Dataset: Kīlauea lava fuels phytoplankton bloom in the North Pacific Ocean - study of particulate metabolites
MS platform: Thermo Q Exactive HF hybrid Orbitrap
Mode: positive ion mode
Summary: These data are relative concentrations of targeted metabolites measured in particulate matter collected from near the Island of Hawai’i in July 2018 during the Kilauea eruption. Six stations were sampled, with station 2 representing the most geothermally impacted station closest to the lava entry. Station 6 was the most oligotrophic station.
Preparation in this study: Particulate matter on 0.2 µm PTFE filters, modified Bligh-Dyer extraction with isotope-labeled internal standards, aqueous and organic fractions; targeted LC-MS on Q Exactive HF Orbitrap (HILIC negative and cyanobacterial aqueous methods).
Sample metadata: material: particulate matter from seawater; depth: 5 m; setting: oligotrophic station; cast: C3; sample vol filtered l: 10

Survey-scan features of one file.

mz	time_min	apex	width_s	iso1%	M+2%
131.0349	12.26	3.4e4	1	-	-
271.2743	12.28	7.8e5	3	18	-
111.0205	12.28	4.0e5	4	-	-
103.9558	12.28	2.1e5	4	-	-
156.9905	12.29	1.0e5	11	-	-
124.0412	12.29	8.4e4	5	-	-
222.6363	12.30	5.2e4	9	-	-
111.5378	12.30	3.4e4	3	-	-
144.9962	12.31	3.3e4	18	-	-
197.0198	12.33	5.2e4	4	-	-
103.9558	12.34	2.0e5	1	-	-
111.0205	12.34	3.9e5	8	-	-
188.5633	12.34	1.1e5	11	-	-
124.0412	12.35	8.4e4	5	-	-
172.9563	12.35	3.7e5	5	5	-
111.5221	12.35	3.7e4	5	-	-
156.9905	12.38	1.1e5	9	-	-
199.9879	12.38	3.5e5	3	4	-
284.2946	12.38	2.8e5	3	20	-
131.0350	12.38	4.5e4	9	-	-
111.5379	12.38	3.8e4	4	-	-
103.9558	12.39	2.3e5	6	-	-
102.0425	12.42	3.8e4	6	-	-
199.9879	12.43	3.4e5	6	-	-
111.0205	12.44	3.2e5	2	-	-
103.9558	12.45	2.2e5	3	-	-
111.5216	12.46	3.6e4	3	-	-
111.0205	12.48	3.4e5	2	-	-
111.0205	12.49	3.8e5	5	-	-
102.0260	12.49	3.9e4	10	-	-
215.9798	12.50	2.4e5	4	-	-
199.9879	12.52	3.2e5	4	-	-
103.9558	12.53	2.3e5	4	-	-
131.0349	12.53	3.6e4	5	-	-
111.5217	12.54	4.2e4	2	-	-
554.1757	12.54	3.7e4	2	-	-
310.3102	12.54	4.6e4	3	-	-
222.6354	12.55	5.0e4	19	-	-
131.0349	12.56	4.8e4	3	-	-
111.5220	12.56	3.7e4	6	-	-
124.0411	12.58	7.7e4	4	-	-
228.1956	12.60	3.5e4	5	-	-
95.0443	12.62	2.7e5	185	-	-
124.0413	12.64	8.3e4	3	-	-
197.0200	12.64	3.7e4	4	-	-
179.0139	12.64	3.4e4	14	-	-
132.5312	12.65	1.6e5	418	-	-
209.0766	12.65	5.9e4	13	-	-
141.9834	12.65	5.3e4	40	-	-
188.5633	12.65	1.2e5	7	-	-
95.0495	12.65	8.6e4	15	-	-
111.5380	12.66	4.2e4	3	-	-
102.0917	12.67	1.0e5	23	-	-
489.2482	12.69	4.0e4	3	-	-
297.2787	12.69	1.0e5	3	21	-
601.3735	12.69	5.1e4	3	39	-
674.4625	12.70	4.3e5	3	42	10
111.0205	12.70	4.1e5	11	-	-
657.4361	12.70	8.6e4	3	44	-
679.4178	12.70	4.2e4	2	44	-
199.9879	12.70	3.7e5	5	5	-
215.9798	12.70	2.3e5	10	-	-
156.9905	12.70	1.2e5	7	-	-
545.3110	12.70	1.1e5	3	33	-
209.0766	12.70	5.8e4	6	-	-
201.0108	12.70	5.6e4	310	-	-
360.3106	12.70	3.5e4	3	-	-
131.0349	12.71	3.7e4	4	-	-
202.0034	12.72	5.8e4	143	-	-
226.1801	12.72	4.2e4	4	-	-
384.3471	12.73	3.0e5	3	24	-
244.1906	12.73	4.3e4	3	-	-
338.3415	12.73	2.5e5	3	24	-
228.1957	12.73	9.0e4	3	-	-
111.5221	12.74	3.9e4	4	-	-
197.0200	12.74	3.9e4	6	-	-
199.9879	12.75	3.1e5	3	-	-
111.5378	12.76	3.3e4	4	-	-
124.0413	12.78	7.0e4	6	-	-
131.0350	12.78	4.1e4	6	-	-
215.9798	12.80	2.4e5	13	-	-
156.9905	12.80	9.4e4	17	-	-
144.9964	12.80	3.5e4	12	-	-
102.0425	12.81	3.7e4	5	-	-
111.0205	12.82	3.9e5	5	-	-
144.9677	12.83	3.2e4	9	-	-
103.9558	12.84	2.3e5	13	-	-
111.5221	12.84	4.1e4	7	-	-
111.5379	12.84	3.2e4	1	-	-
209.9871	12.85	2.2e5	437	-	-
474.3132	12.86	1.1e5	3	31	-
91.0295	12.87	1.4e5	44	-	-
103.9558	12.87	2.2e5	2	-	-
197.0200	12.87	4.0e4	10	-	-
124.0413	12.88	7.0e4	7	-	-
111.0205	12.89	3.6e5	2	-	-
111.5217	12.89	3.6e4	4	-	-
222.6346	12.90	5.0e4	15	-	-
188.5633	12.93	8.7e4	5	-	-
131.0346	12.93	4.5e4	2	-	-
371.3154	12.93	4.5e4	3	-	-
197.0199	12.93	4.0e4	5	-	-
111.5379	12.93	3.9e4	3	-	-
111.5218	12.94	3.7e4	3	-	-
222.6353	12.97	3.7e4	4	-	-
111.5379	12.98	3.4e4	3	-	-
235.8687	13.02	6.7e4	217	-	-
94.5459	13.02	2.1e5	37	-	-
111.5221	13.02	3.9e4	6	-	-
211.9842	13.03	1.4e5	387	-	-
124.0410	13.05	7.2e4	3	-	-
224.9712	13.05	4.7e4	324	-	-
392.8300	13.05	3.6e4	5	-	-
111.0205	13.06	3.7e5	3	-	-
111.0208	13.08	3.9e5	1	-	-
111.0204	13.11	4.3e5	2	-	-
391.2840	13.11	6.3e5	3	28	4
205.0170	13.11	1.8e5	282	-	-
188.5633	13.11	9.0e4	11	-	-
95.0495	13.11	6.9e4	16	-	-
413.2659	13.11	6.1e4	3	30	-
131.0349	13.11	4.8e4	7	-	-
436.3420	13.11	3.9e4	3	-	-
156.9905	13.13	1.2e5	7	-	-
172.9563	13.14	3.9e5	109	6	6
199.9879	13.14	3.8e5	37	5	-
197.0200	13.14	4.7e4	8	-	-
207.0174	13.14	4.0e4	182	-	-
111.0205	13.14	5.0e5	5	-	-
130.5333	13.14	3.5e5	201	-	-
181.0143	13.14	1.0e5	209	-	-
628.1943	13.15	4.4e4	2	-	-
131.5335	13.15	3.8e5	310	-	-
156.9905	13.15	1.2e5	36	-	-
105.0450	13.15	1.2e5	63	-	-
188.5633	13.21	7.8e4	13	-	-
103.9558	13.23	2.4e5	20	-	-
111.0205	13.24	3.4e5	3	-	-
199.0138	13.24	1.5e5	432	-	-
197.0199	13.24	3.8e4	4	-	-
95.0495	13.25	6.1e4	4	-	-
131.0349	13.28	4.0e4	5	-	-
111.5379	13.29	4.0e4	6	-	-
197.0199	13.30	3.3e4	4	-	-
111.0206	13.30	3.4e5	2	-	-
91.0295	13.30	1.3e5	11	-	-
105.0450	13.32	1.0e5	6	-	-
222.6336	13.33	3.6e4	6	-	-
111.0205	13.38	3.7e5	6	-	-
218.1569	13.38	3.4e4	39	-	-
144.9676	13.38	3.3e4	19	-	-
103.9558	13.39	2.2e5	4	-	-
188.5632	13.39	1.3e5	2	-	-
180.0728	13.39	1.1e5	15	-	-
144.1382	13.39	9.1e4	15	-	-
187.1262	13.39	8.1e4	14	-	-
171.1490	13.40	7.3e5	21	10	-
199.1803	13.40	1.3e5	19	10	-
370.0661	13.40	9.8e4	19	-	-
159.0303	13.40	7.2e4	22	-	-
216.0935	13.40	7.0e4	19	-	-
228.2320	13.40	6.9e4	13	-	-
101.0794	13.40	5.8e4	21	-	-
186.1851	13.40	5.7e4	14	-	-
167.5483	13.40	4.1e4	15	-	-
95.0495	13.41	1.1e5	16	-	-
219.0472	13.41	4.3e4	16	-	-
380.0948	13.41	3.2e4	8	-	-
198.1851	13.41	5.5e4	15	-	-
215.0892	13.42	1.3e5	22	-	-
188.5632	13.42	1.2e5	19	-	-
199.0534	13.42	6.4e4	21	-	-
182.0269	13.42	4.9e4	24	-	-
91.0295	13.42	1.4e5	14	-	-
102.0917	13.42	1.3e5	51	-	-
131.0349	13.43	3.8e4	10	-	-
111.5214	13.43	3.4e4	4	-	-
140.1432	13.43	4.2e4	13	-	-
214.9424	13.44	3.7e5	401	-	-
209.0766	13.44	6.3e4	14	-	-
135.1015	13.44	3.4e4	18	-	-
103.9558	13.46	2.2e5	3	-	-
222.6331	13.46	4.2e4	5	-	-
111.0205	13.48	3.9e5	4	-	-
199.9879	13.48	2.7e5	7	5	-
94.5471	13.48	1.4e5	134	-	-
183.0098	13.48	4.5e4	160	-	-
216.9395	13.49	2.4e5	400	-	-
197.0198	13.49	4.1e4	4	-	-
111.5221	13.49	3.6e4	14	-	-
340.3571	13.51	3.4e4	3	-	-
419.3153	13.52	4.3e4	9	-	-
94.5459	13.53	2.1e5	164	-	-
105.0450	13.53	1.2e5	12	-	-
111.5379	13.53	4.3e4	9	-	-
124.0412	13.54	7.4e4	19	-	-
222.6304	13.54	4.7e4	7	-	-
197.0200	13.56	3.9e4	2	-	-
131.0349	13.56	3.7e4	12	-	-
199.9879	13.57	2.4e5	7	-	-
103.9558	13.58	2.4e5	16	-	-
123.5473	13.58	3.6e4	9	-	-
91.0295	13.58	1.3e5	3	-	-
111.0204	13.59	3.4e5	5	-	-
111.0205	13.61	3.2e5	3	-	-
199.9879	13.62	2.1e5	1	-	-
111.0204	13.64	3.4e5	2	-	-
95.0608	13.64	7.1e4	319	-	-
199.9879	13.67	2.2e5	5	-	-
233.8716	13.68	1.9e5	330	-	-
124.0412	13.68	6.4e4	9	-	-
95.0496	13.69	6.1e4	7	-	-
105.0450	13.69	1.1e5	8	-	-
91.0295	13.73	1.4e5	9	-	-
92.0373	13.73	4.5e5	432	-	-
111.0205	13.73	3.4e5	7	-	-
111.5379	13.74	3.3e4	5	-	-
131.0349	13.74	3.3e4	3	-	-
222.6312	13.76	4.3e4	7	-	-
199.9879	13.77	1.9e5	5	-	-
308.7623	13.78	5.2e4	147	-	-
477.2928	13.79	1.0e5	3	33	-
494.3193	13.80	1.0e5	3	30	-
218.1569	13.82	3.4e4	21	-	-
214.9860	13.86	4.2e4	42	-	-
222.6309	13.86	3.3e4	3	-	-
91.0295	13.87	1.2e5	4	-	-
111.5215	13.87	3.7e4	4	-	-
131.0350	13.87	3.6e4	16	-	-
111.0205	13.88	3.4e5	8	-	-
105.0450	13.88	1.2e5	14	-	-
156.9905	13.88	9.4e4	13	-	-
531.4078	13.89	7.9e4	3	32	-
199.9879	13.91	2.3e5	45	-	-
535.8383	13.91	6.2e4	2	-	-
494.8116	13.91	5.8e4	2	-	-
579.5457	13.91	3.2e4	6	-	-
104.0372	13.93	5.7e4	317	-	-
111.0205	13.94	3.3e5	2	-	-
111.5221	13.94	3.5e4	3	-	-
188.5633	13.95	7.0e4	17	-	-
218.9365	13.96	4.8e4	209	-	-
222.6285	13.96	4.4e4	17	-	-
111.0205	14.00	3.5e5	2	-	-
91.0295	14.00	1.3e5	8	-	-
105.0450	14.01	1.2e5	12	-	-
111.0205	14.02	3.1e5	2	-	-
143.5620	14.02	4.8e4	31	-	-
95.0495	14.02	5.7e4	4	-	-
156.9905	14.03	8.9e4	67	-	-
124.0412	14.04	5.9e4	32	-	-
91.0295	14.05	1.3e5	4	-	-
509.5040	14.05	7.9e4	4	40	-
349.7887	14.05	4.6e4	152	-	-
124.0424	14.07	5.2e4	1	-	-
131.0349	14.09	4.0e4	9	-	-
111.0205	14.10	3.6e5	5	-	-
91.0295	14.11	1.2e5	2	-	-
215.9798	14.12	2.0e5	77	-	-
293.8272	14.12	6.0e4	206	-	-
132.0351	14.12	4.5e4	22	-	-
111.5213	14.14	3.5e4	5	-	-
111.0205	14.15	3.2e5	5	-	-
91.0295	14.17	1.2e5	2	-	-
537.5353	14.19	6.4e4	14	-	-
222.6274	14.22	3.6e4	6	-	-
111.5221	14.23	4.0e4	6	-	-
105.0450	14.26	1.1e5	7	-	-
111.0205	14.26	3.5e5	5	-	-
216.0948	14.26	5.8e4	24	-	-
231.8745	14.27	2.1e5	345	-	-
131.0350	14.28	3.8e4	20	-	-
536.1654	14.28	2.0e5	3	40	27
91.0295	14.30	1.3e5	4	-	-
111.5216	14.32	3.7e4	2	-	-
95.0495	14.35	4.7e4	17	-	-
111.0205	14.36	3.1e5	6	-	-
91.0295	14.36	1.3e5	4	-	-
310.7593	14.40	4.2e4	86	-	-
291.8301	14.41	1.2e5	266	-	-
91.0295	14.41	1.2e5	1	-	-
559.5172	14.43	1.2e5	3	39	-
582.5931	14.43	8.0e4	4	38	-
222.6260	14.43	3.6e4	15	-	-
105.0450	14.44	1.2e5	16	-	-
91.0295	14.45	1.3e5	4	-	-
111.5216	14.45	3.3e4	2	-	-
547.3993	14.45	4.3e4	3	37	-
306.7652	14.45	3.4e4	100	-	-
144.9678	14.46	4.1e4	29	-	-
111.0205	14.47	3.2e5	12	-	-
91.0295	14.50	1.5e5	9	-	-
565.5666	14.53	4.7e4	17	49	-
144.9676	14.59	3.4e4	23	-	-
133.0634	14.60	3.6e4	214	-	-
114.5586	14.61	2.2e5	439	-	-
520.4362	14.63	7.3e4	3	37	-
131.0350	14.63	3.9e4	14	-	-
105.0450	14.65	1.1e5	12	-	-
512.5037	14.65	7.6e4	6	-	-
111.0205	14.66	3.0e5	2	-	-
535.8383	14.67	2.2e5	1	15	-
494.8115	14.67	1.5e5	1	-	-
228.9330	14.67	5.3e4	2	-	-
512.8221	14.67	4.3e4	1	-	-
533.8429	14.67	4.0e4	2	-	-
303.8835	14.69	4.3e4	3	-	-
95.0495	14.69	4.4e4	31	-	-
91.0295	14.72	1.3e5	2	-	-
196.0067	14.75	5.0e4	239	-	-
111.0205	14.76	3.3e5	5	-	-
610.1839	14.76	6.7e4	3	42	27
610.6244	14.78	6.0e4	5	47	-
107.0607	14.78	3.3e4	274	-	-
91.0295	14.79	1.3e5	1	-	-
587.5484	14.79	9.6e4	5	41	-
105.0450	14.82	1.1e5	3	-	-
289.8331	14.82	9.0e4	262	-	-
409.7444	14.82	3.4e4	125	-	-
91.0295	14.82	1.3e5	2	-	-
351.7857	14.83	3.2e4	146	-	-
115.0602	14.86	3.6e4	2	-	-
105.0450	14.87	1.2e5	3	-	-
144.9963	14.88	3.6e4	95	-	-
124.0431	14.89	4.4e4	3	-	-
680.4798	14.90	2.7e5	3	46	11
91.0295	14.90	1.4e5	7	-	-
708.5112	14.90	2.6e5	3	49	12
685.4351	14.90	4.4e4	3	53	-
222.6244	14.90	3.4e4	11	-	-
105.0450	14.94	1.1e5	4	-	-
111.0204	15.03	2.7e5	14	-	-
132.0556	15.04	3.6e4	221	-	-
105.0450	15.04	1.1e5	4	-	-
105.0449	15.08	1.1e5	1	-	-
407.7473	15.09	4.5e4	64	-	-
91.0295	15.09	1.4e5	21	-	-
222.6238	15.11	3.6e4	13	-	-
216.0962	15.13	7.1e4	60	-	-
144.9675	15.13	3.5e4	9	-	-
593.5977	15.13	2.5e5	6	41	10
105.0450	15.14	1.1e5	4	-	-
684.2025	15.14	3.4e4	4	-	-
144.9962	15.20	3.3e4	16	-	-
540.5350	15.23	6.7e4	8	39	-
194.0096	15.24	6.3e4	249	-	-
111.0205	15.25	2.7e5	12	-	-
424.6795	15.25	3.4e4	52	-	-
105.0450	15.27	1.2e5	7	-	-
115.5573	15.31	4.6e4	69	-	-
215.8969	15.32	4.4e4	123	-	-
216.0962	15.33	5.2e4	82	-	-
105.0450	15.33	1.1e5	4	-	-
750.4067	15.33	5.3e4	3	44	40
106.0528	15.34	5.2e4	254	-	-
105.0450	15.39	1.1e5	4	-	-
105.0450	15.46	1.1e5	7	-	-
217.8941	15.47	4.1e4	161	-	-
724.9744	15.50	3.8e4	192	-	-
105.0450	15.53	1.1e5	3	-	-
144.9677	15.53	3.4e4	35	-	-
144.9962	15.56	3.6e4	30	-	-
164.9204	15.57	8.3e4	144	-	-
105.0450	15.58	1.2e5	4	-	-
105.0450	15.63	1.2e5	4	-	-
198.8620	15.68	5.0e4	142	-	-
105.0450	15.69	1.1e5	1	-	-
256.8205	15.70	3.6e4	123	-	-
105.0450	15.73	1.1e5	2	-	-
714.0279	15.73	4.1e4	194	-	-
314.7791	15.75	3.8e4	85	-	-
568.5661	15.76	3.9e4	7	36	-
105.0450	15.76	9.9e4	4	-	-
720.9804	15.79	4.0e4	195	-	-
722.9774	15.82	4.4e4	203	-	-
200.9620	15.84	4.8e4	196	-	-
105.0450	15.85	1.0e5	3	-	-
105.0450	15.87	9.7e4	2	-	-
196.8650	15.87	4.9e4	154	-	-
718.0220	15.91	8.8e4	203	-	-
722.0161	15.92	4.2e4	186	-	-
105.0450	15.93	1.0e5	4	-	-
275.8527	15.93	4.2e4	135	-	-
198.9649	15.94	5.9e4	203	-	-
720.0191	15.98	6.9e4	195	-	-
716.0250	16.02	7.5e4	203	-	-
142.9385	16.05	3.3e4	179	-	-
345.0024	16.05	4.6e4	179	-	-
717.0607	16.06	6.4e4	181	-	-
338.0499	16.06	4.4e4	186	-	-
343.0054	16.07	5.2e4	191	-	-
105.0450	16.11	1.1e5	10	-	-
715.0637	16.12	1.1e5	186	-	-
152.0565	16.13	4.7e4	208	-	-
713.0666	16.14	1.3e5	193	-	-
105.0450	16.16	9.9e4	7	-	-
248.1697	16.16	4.3e4	233	-	-
340.0471	16.22	3.6e4	184	-	-
711.0696	16.25	1.2e5	187	-	-
105.0450	16.30	9.4e4	9	-	-
